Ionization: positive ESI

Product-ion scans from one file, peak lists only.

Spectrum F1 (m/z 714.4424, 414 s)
# M/Z	Abund
157.7920	92.48
222.5432	96.78
282.1749	95.70
595.9968	100.00

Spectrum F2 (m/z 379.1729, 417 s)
# M/Z	Abund
61.0701	22.56
65.9146	22.56
116.1046	18.20
136.1102	21.79
136.8691	20.51
379.1730	100.00

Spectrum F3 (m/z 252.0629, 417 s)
# M/Z	Abund
62.9126	38.57
133.0293	52.39
147.0444	57.13
174.1288	41.43
177.0553	100.00

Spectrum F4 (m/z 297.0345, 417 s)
# M/Z	Abund
64.1827	83.35
89.1714	70.85
102.7923	73.34
151.1804	79.15
239.0273	91.65
290.4766	75.83
297.0344	100.00

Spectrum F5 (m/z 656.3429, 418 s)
# M/Z	Abund
406.2766	20.62
522.3228	16.49
612.3557	97.95
656.3437	100.00

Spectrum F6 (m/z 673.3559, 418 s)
# M/Z	Abund
206.8839	13.79
235.7093	16.66
283.4650	15.15
401.1815	14.84
673.3594	100.00

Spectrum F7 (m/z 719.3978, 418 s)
# M/Z	Abund
79.3061	33.59
84.1514	37.99
199.2912	39.99
719.3957	100.00

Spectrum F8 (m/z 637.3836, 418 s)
# M/Z	Abund
95.0861	100.00
125.1368	88.18
423.4551	83.64
585.9949	80.91
598.1781	85.45

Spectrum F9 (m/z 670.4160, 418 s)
# M/Z	Abund
73.0282	100.00
157.0623	75.00
171.1147	91.65
210.9587	72.51
342.8619	91.65
612.0229	71.68

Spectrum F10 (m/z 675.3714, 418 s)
# M/Z	Abund
675.3710	100.00

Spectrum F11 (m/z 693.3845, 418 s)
# M/Z	Abund
82.3969	81.98
100.1357	93.02
182.4991	83.98
217.0956	96.00
244.2682	100.00
261.4778	81.98

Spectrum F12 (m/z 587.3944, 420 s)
# M/Z	Abund
101.2965	100.00
158.8609	74.22
232.7159	70.85
336.3392	76.66
358.1433	79.20
408.6338	77.54

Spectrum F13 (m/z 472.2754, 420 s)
# M/Z	Abund
87.0440	100.00

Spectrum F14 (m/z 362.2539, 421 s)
# M/Z	Abund
51.5348	79.00
186.6953	100.00
264.2876	93.02

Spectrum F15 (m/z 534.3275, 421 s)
# M/Z	Abund
63.0381	85.69
67.0353	83.35
69.9906	79.79
96.9854	91.65
105.9964	78.56
113.8852	76.17
132.9712	72.61
136.0319	95.21
139.8270	80.96
149.0992	84.52
163.2103	85.69
176.8633	71.44
201.7614	83.35
210.1711	80.96
220.0931	85.69
249.1655	100.00
271.9790	83.35
275.1501	100.00
370.6994	89.31
371.3927	98.83
376.1806	94.04
387.1167	95.21
390.9132	80.96
404.7906	96.44
410.0381	88.09
432.7250	91.65
488.2294	85.69
494.2627	94.04

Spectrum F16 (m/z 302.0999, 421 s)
# M/Z	Abund
111.8803	81.84
113.1800	76.37
131.4944	71.83
159.0049	83.64
302.1008	100.00

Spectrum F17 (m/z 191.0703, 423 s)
# M/Z	Abund
97.2273	17.40
97.9448	15.80
138.9493	15.60
191.0698	100.00

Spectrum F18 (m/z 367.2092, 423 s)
# M/Z	Abund
81.0698	1.00
107.0853	0.99
314.1737	0.94
349.1962	2.50
367.2093	100.00

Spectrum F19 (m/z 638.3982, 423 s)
# M/Z	Abund
69.1807	92.92
73.0287	82.81
78.4892	85.89
98.0056	78.81
105.7757	100.00
320.2255	98.00
432.5420	88.92

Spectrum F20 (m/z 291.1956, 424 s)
# M/Z	Abund
144.1148	90.92
144.3998	98.93
207.7257	100.00

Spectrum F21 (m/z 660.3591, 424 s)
# M/Z	Abund
187.0608	85.71
283.2043	100.00
301.2149	71.43
500.6517	65.72
607.1745	70.75

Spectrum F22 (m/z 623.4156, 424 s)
# M/Z	Abund
66.6284	89.94
84.7843	92.97
89.8021	92.97
160.7819	83.98
175.2731	79.98
227.6772	100.00
366.1372	96.97

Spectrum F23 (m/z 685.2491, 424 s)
# M/Z	Abund
89.0387	21.11
135.0441	39.99
161.0835	20.89
163.0395	100.00
232.7617	20.67
459.9937	24.44
584.6950	21.11

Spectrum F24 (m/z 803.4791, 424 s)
# M/Z	Abund
89.2596	90.92
93.5966	100.00
100.3694	88.18
337.6200	100.00

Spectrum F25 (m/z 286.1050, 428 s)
# M/Z	Abund
66.5291	37.82
81.3197	42.60
129.8840	43.48
200.0319	100.00
253.7266	38.26
274.6795	43.04

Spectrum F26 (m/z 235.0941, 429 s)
# M/Z	Abund
62.8843	92.68
69.6723	88.53
70.4036	79.15
93.6221	84.33
134.3039	100.00
151.0574	88.53
161.5509	84.33

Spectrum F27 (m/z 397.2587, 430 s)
# M/Z	Abund
51.9595	69.78
64.9594	70.85
81.9096	69.78
88.9299	70.85
107.8855	77.10
107.9753	79.15
108.0825	64.60
140.9989	78.12
143.1313	70.85
144.9498	70.85
148.0089	77.10
154.8021	94.78
154.9930	70.85
161.8947	71.88
178.8763	69.78
180.0282	69.78
204.9898	65.62
210.2155	75.00
213.2458	78.12
214.1399	71.88
222.1259	71.88
240.7477	68.75
243.1556	77.10
244.0586	86.47
250.0793	68.75
254.1207	77.10
254.9663	84.38
260.8691	79.15
327.7888	77.10
328.3542	81.25
335.3528	79.15
350.2719	100.00
353.4091	76.03
381.3514	61.47

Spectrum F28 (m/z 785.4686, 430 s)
# M/Z	Abund
108.5982	91.99
157.3078	87.01
232.8475	98.00
292.3321	91.99
373.5764	99.02
470.2327	100.00

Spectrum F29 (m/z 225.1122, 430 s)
# M/Z	Abund
51.2888	96.48
91.4013	100.00
182.6554	100.00

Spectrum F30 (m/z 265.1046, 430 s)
# M/Z	Abund
113.0121	96.68
139.9059	91.11
166.8395	100.00
196.9120	87.79

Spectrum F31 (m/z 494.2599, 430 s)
# M/Z	Abund
52.5471	83.01
75.2197	79.00
113.3538	89.01
119.6053	85.01
152.9106	77.98
280.8808	100.00

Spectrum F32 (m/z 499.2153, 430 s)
# M/Z	Abund
53.6074	40.94
76.1293	41.89
87.0443	80.96
182.9408	38.57
499.2156	100.00

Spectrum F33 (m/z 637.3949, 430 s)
# M/Z	Abund
89.9420	85.99
155.0818	83.01
325.2119	100.00
607.3817	95.02

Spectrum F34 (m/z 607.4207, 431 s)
# M/Z	Abund
65.6627	81.84
69.2233	100.00
77.5967	71.83
78.7619	84.57
170.0287	80.96
175.8824	85.50
227.3759	90.92
355.1333	90.92

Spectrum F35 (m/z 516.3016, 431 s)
# M/Z	Abund
87.0440	100.00

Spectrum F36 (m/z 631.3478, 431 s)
# M/Z	Abund
70.7572	100.00
86.2413	79.98
121.9926	89.11
126.5938	80.91
256.4553	77.29
465.3706	100.00
573.6413	90.92

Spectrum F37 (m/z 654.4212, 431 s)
# M/Z	Abund
73.0288	100.00
80.9641	80.91
129.0747	83.64
226.9232	80.91
541.5131	90.92

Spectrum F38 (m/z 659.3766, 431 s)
# M/Z	Abund
71.9814	17.97
98.9962	18.52
170.7589	20.37
321.6129	17.41
659.3740	100.00

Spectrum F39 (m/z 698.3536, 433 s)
# M/Z	Abund
96.1062	18.98
354.8424	22.45
376.2599	22.45
654.3643	100.00
698.3530	69.38

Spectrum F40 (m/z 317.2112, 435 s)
# M/Z	Abund
62.8922	41.67
81.0699	45.83
88.0143	34.59
102.0939	37.50
107.0855	66.65
119.0851	39.16
131.0866	39.99
156.0947	37.92
310.2171	34.16
317.2088	100.00
